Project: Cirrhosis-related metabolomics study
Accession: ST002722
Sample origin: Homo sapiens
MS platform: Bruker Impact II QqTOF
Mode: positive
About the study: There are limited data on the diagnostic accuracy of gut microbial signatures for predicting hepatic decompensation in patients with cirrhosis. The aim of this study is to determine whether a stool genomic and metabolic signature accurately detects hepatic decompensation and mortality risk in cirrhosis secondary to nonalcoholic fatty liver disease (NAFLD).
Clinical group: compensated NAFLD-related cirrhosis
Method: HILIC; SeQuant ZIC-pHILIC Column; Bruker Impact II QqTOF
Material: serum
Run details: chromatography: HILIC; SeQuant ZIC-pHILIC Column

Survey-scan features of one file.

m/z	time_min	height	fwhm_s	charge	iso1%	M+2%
496.049	5.79	6.2e2	18	-	-	-
928.569	5.79	5.9e2	28	-	-	-
952.572	5.79	5.7e2	44	-	-	-
958.614	5.84	1.8e3	56	-	-	-
548.291	5.84	1.7e3	28	-	-	-
586.356	5.84	1.7e3	33	1	46	-
121.123	5.84	1.3e3	59	-	-	-
978.576	5.84	8.4e2	21	1	74	-
440.310	5.84	6.7e2	22	-	-	-
952.559	5.84	5.2e2	30	-	-	-
981.603	5.84	4.7e2	33	-	-	-
646.416	5.89	2.3e3	15	1	35	-
548.295	5.89	1.4e3	21	-	-	-
588.371	5.89	1.2e3	23	-	-	-
585.269	5.89	9.9e2	41	-	-	-
426.263	5.89	8.4e2	76	-	-	-
574.358	5.89	8.1e2	15	-	-	-
212.098	5.89	7.0e2	32	-	-	-
936.634	5.89	6.1e2	21	-	-	-
602.338	5.89	5.8e2	25	-	-	-
584.260	5.89	5.6e2	21	-	-	-
189.112	5.89	4.9e2	19	-	-	-
761.586	5.89	4.4e2	22	-	-	-
167.057	5.94	2.4e3	15	-	-	-
550.387	5.94	1.7e3	87	-	-	-
584.339	5.94	1.7e3	36	-	-	-
477.282	5.94	1.3e3	78	-	-	-
644.395	5.94	1.1e3	33	-	-	-
960.627	5.94	9.5e2	53	-	-	-
505.268	5.94	7.6e2	18	-	-	-
496.489	5.94	5.9e2	24	-	-	-
610.360	5.99	1.1e3	21	-	-	-
699.444	5.99	8.6e2	27	-	-	-
980.600	5.99	8.2e2	59	-	-	-
644.402	5.99	6.2e2	24	-	-	-
555.399	5.99	5.9e2	23	-	-	-
538.345	5.99	3.9e2	24	-	-	-
632.403	6.03	1.9e3	15	1	37	-
299.139	6.03	1.9e3	18	-	-	-
909.536	6.03	8.7e2	15	-	-	-
